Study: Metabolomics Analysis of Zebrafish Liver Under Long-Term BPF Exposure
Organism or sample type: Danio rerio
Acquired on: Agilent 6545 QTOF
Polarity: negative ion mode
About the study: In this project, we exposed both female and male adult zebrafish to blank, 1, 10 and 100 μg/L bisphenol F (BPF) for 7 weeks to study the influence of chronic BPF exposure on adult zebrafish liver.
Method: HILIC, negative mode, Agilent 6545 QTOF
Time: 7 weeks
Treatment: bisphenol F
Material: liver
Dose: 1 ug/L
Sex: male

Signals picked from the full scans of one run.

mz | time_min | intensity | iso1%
97.0 | 5.24 | 5.6e2 | -
337.9 | 5.26 | 1.5e3 | -
173.0 | 5.29 | 4.3e3 | 12
154.9 | 5.29 | 8.0e2 | -
184.1 | 5.29 | 5.7e2 | -
339.9 | 5.32 | 5.9e2 | -
354.0 | 5.34 | 8.6e2 | -
165.0 | 5.36 | 2.5e3 | -
180.1 | 5.36 | 2.4e3 | 12
280.1 | 5.41 | 3.3e3 | 13
335.0 | 5.41 | 6.6e2 | -
309.0 | 5.42 | 1.3e3 | -
252.1 | 5.42 | 9.3e2 | -
239.0 | 5.42 | 6.4e2 | -
135.0 | 5.44 | 2.0e4 | 4
327.1 | 5.44 | 1.1e3 | -
127.1 | 5.47 | 8.5e2 | -
191.1 | 5.47 | 8.2e2 | -
145.0 | 5.47 | 5.6e2 | -
342.0 | 5.49 | 7.9e2 | -
167.0 | 5.50 | 2.4e3 | -
168.1 | 5.50 | 2.3e3 | -
102.1 | 5.50 | 1.0e3 | -
185.0 | 5.50 | 4.9e2 | -
130.0 | 5.50 | 4.6e2 | -
403.0 | 5.57 | 1.4e3 | 20
385.0 | 5.57 | 5.0e2 | -
348.1 | 5.57 | 4.5e2 | -
395.1 | 5.59 | 2.4e3 | -
154.0 | 5.59 | 1.5e3 | -
113.0 | 5.59 | 1.1e3 | -
407.1 | 5.59 | 4.5e2 | -
171.0 | 5.60 | 1.5e3 | -
203.1 | 5.62 | 2.3e5 | 5
415.1 | 5.62 | 3.5e3 | 17
99.0 | 5.62 | 2.2e3 | -
414.1 | 5.62 | 7.4e2 | -
185.0 | 5.62 | 5.5e2 | -
307.0 | 5.62 | 4.5e2 | -
391.1 | 5.64 | 6.9e3 | 14
113.0 | 5.64 | 2.2e3 | -
390.1 | 5.64 | 1.5e3 | -
104.0 | 5.65 | 4.9e3 | -
383.1 | 5.65 | 3.7e3 | 16
487.1 | 5.65 | 1.0e3 | -
210.0 | 5.65 | 4.4e2 | -
89.0 | 5.69 | 8.6e3 | -
174.0 | 5.69 | 1.3e3 | -
455.1 | 5.74 | 4.8e2 | -
245.0 | 5.75 | 3.2e4 | 5
425.1 | 5.75 | 6.5e2 | -
283.3 | 5.75 | 5.4e2 | -
191.0 | 5.79 | 2.2e3 | -
175.0 | 5.80 | 3.0e3 | -
784.2 | 5.80 | 1.8e3 | 25
209.0 | 5.80 | 9.7e2 | -
361.0 | 5.82 | 1.7e3 | -
463.1 | 5.85 | 5.2e2 | -
236.1 | 5.85 | 5.2e2 | -
195.1 | 5.87 | 5.3e3 | 8
147.0 | 5.87 | 1.4e3 | -
227.0 | 5.87 | 8.1e2 | -
349.2 | 5.87 | 5.1e2 | -
215.0 | 5.89 | 3.4e3 | -
217.0 | 5.89 | 1.2e3 | -
131.0 | 5.89 | 9.0e2 | -
85.0 | 5.89 | 5.4e2 | -
161.0 | 5.90 | 3.8e3 | -
283.0 | 5.90 | 1.0e3 | -
546.2 | 5.90 | 6.6e2 | -
179.1 | 5.92 | 2.5e4 | 5
89.0 | 5.92 | 1.5e4 | 3
359.1 | 5.92 | 7.2e3 | 13
119.0 | 5.92 | 6.8e3 | 6
367.1 | 5.92 | 4.9e3 | 13
113.0 | 5.92 | 3.6e3 | -
101.0 | 5.92 | 3.0e3 | -
547.2 | 5.92 | 2.5e3 | 21
165.0 | 5.92 | 2.2e3 | -
143.0 | 5.92 | 2.0e3 | -
366.1 | 5.92 | 1.1e3 | -
242.1 | 5.92 | 5.4e2 | -
71.0 | 5.94 | 3.7e3 | -
149.0 | 5.94 | 6.4e2 | -
225.1 | 5.94 | 6.0e2 | -
310.1 | 5.95 | 6.5e2 | -
298.1 | 5.97 | 6.2e3 | 11
128.0 | 5.97 | 9.6e2 | -
383.1 | 5.97 | 7.7e2 | -
118.1 | 5.99 | 6.9e3 | -
160.1 | 5.99 | 7.4e2 | -
174.0 | 6.00 | 2.6e3 | -
304.1 | 6.02 | 2.8e3 | -
126.0 | 6.02 | 1.1e3 | -
146.0 | 6.02 | 7.0e2 | -
175.0 | 6.04 | 1.1e5 | 4
115.0 | 6.04 | 1.7e3 | -
87.0 | 6.04 | 1.7e3 | -
363.1 | 6.04 | 6.3e2 | -
88.0 | 6.05 | 9.2e3 | -
130.1 | 6.05 | 5.4e3 | -
351.1 | 6.05 | 4.7e3 | 14
124.0 | 6.07 | 9.9e4 | -
300.0 | 6.09 | 5.9e3 | 8
359.0 | 6.09 | 1.6e3 | -
999.1 | 6.14 | 5.0e2 | -
124.0 | 6.15 | 3.9e5 | 2
249.0 | 6.15 | 3.0e4 | 4
80.0 | 6.15 | 9.0e3 | -
499.1 | 6.15 | 2.2e3 | -
168.0 | 6.15 | 9.8e2 | -
624.1 | 6.17 | 8.0e2 | -
82.0 | 6.17 | 4.8e2 | -
318.1 | 6.18 | 3.6e3 | 11
171.0 | 6.18 | 2.7e3 | -
381.1 | 6.18 | 1.5e3 | -
749.1 | 6.18 | 5.9e2 | -
195.0 | 6.25 | 2.0e3 | -
874.1 | 6.25 | 5.2e2 | -
255.2 | 6.30 | 8.8e2 | -
808.1 | 6.33 | 2.1e3 | 27
403.6 | 6.33 | 1.3e3 | -
271.0 | 6.33 | 5.6e2 | -
298.0 | 6.35 | 1.8e3 | -
279.1 | 6.35 | 1.1e3 | -
116.9 | 6.35 | 6.5e2 | -
404.1 | 6.35 | 5.2e2 | -
195.1 | 6.38 | 4.1e3 | 7
270.1 | 6.38 | 9.6e2 | -
255.0 | 6.40 | 1.3e3 | -
154.1 | 6.42 | 5.8e3 | 6
319.0 | 6.42 | 1.1e3 | -
145.1 | 6.45 | 4.9e4 | 4
365.1 | 6.45 | 8.8e2 | -
128.0 | 6.45 | 4.7e2 | -
291.1 | 6.47 | 2.5e3 | -
127.1 | 6.47 | 1.2e3 | -
313.1 | 6.47 | 1.2e3 | -
277.1 | 6.52 | 8.1e2 | -
205.0 | 6.53 | 1.1e3 | -
113.0 | 6.53 | 9.7e2 | -
131.0 | 6.55 | 1.1e4 | 6
114.0 | 6.55 | 6.5e2 | -
337.1 | 6.57 | 1.6e3 | -
487.2 | 6.57 | 1.4e3 | -
305.0 | 6.57 | 8.9e2 | -
473.2 | 6.60 | 2.1e3 | -
173.0 | 6.60 | 1.5e3 | -
129.0 | 6.60 | 1.2e3 | -
496.2 | 6.60 | 4.9e2 | -
147.0 | 6.62 | 2.1e3 | -
341.1 | 6.62 | 1.3e3 | -
286.1 | 6.62 | 1.0e3 | -
179.1 | 6.62 | 9.0e2 | -
664.1 | 6.63 | 4.0e3 | 23
191.0 | 6.63 | 3.2e3 | -
209.0 | 6.63 | 1.3e3 | -
533.1 | 6.63 | 5.7e2 | -
161.0 | 6.65 | 3.8e3 | -
104.0 | 6.65 | 1.0e3 | -
688.2 | 6.68 | 8.7e2 | -
236.0 | 6.68 | 7.2e2 | -
324.1 | 6.68 | 5.2e2 | -
346.1 | 6.70 | 1.1e4 | 10
453.1 | 6.70 | 1.2e3 | -
266.9 | 6.70 | 7.9e2 | -
173.0 | 6.70 | 6.0e2 | -
189.0 | 6.72 | 9.3e2 | -
283.3 | 6.72 | 5.8e2 | -
111.0 | 6.73 | 4.6e3 | -
79.0 | 6.73 | 2.6e3 | -
653.1 | 6.73 | 1.0e3 | -
418.1 | 6.75 | 1.2e3 | -
306.1 | 6.77 | 6.3e4 | 7
613.2 | 6.77 | 1.1e3 | -
102.1 | 6.81 | 1.9e3 | -
766.1 | 6.81 | 4.7e2 | -
146.0 | 6.83 | 3.6e4 | 5
488.2 | 6.83 | 2.5e3 | 19
128.0 | 6.83 | 9.8e2 | -
662.1 | 6.85 | 1.1e4 | 21
540.1 | 6.85 | 3.1e3 | 19
809.2 | 6.85 | 5.3e2 | -
293.1 | 6.85 | 5.1e2 | -
214.1 | 6.86 | 1.7e3 | -
131.1 | 6.86 | 1.3e3 | -
281.0 | 6.91 | 2.0e3 | -
225.1 | 6.91 | 8.0e2 | -
174.0 | 6.95 | 4.5e3 | -
474.1 | 6.95 | 1.1e3 | -
91.0 | 6.96 | 1.6e3 | -
133.0 | 6.96 | 1.3e3 | -
83.0 | 6.98 | 5.8e2 | -
194.9 | 7.00 | 1.0e3 | -
265.1 | 7.00 | 7.2e2 | -
287.1 | 7.00 | 5.3e2 | -
132.0 | 7.01 | 4.5e4 | 4
88.0 | 7.01 | 2.0e3 | -
173.0 | 7.05 | 6.0e2 | -
154.1 | 7.05 | 4.7e2 | -
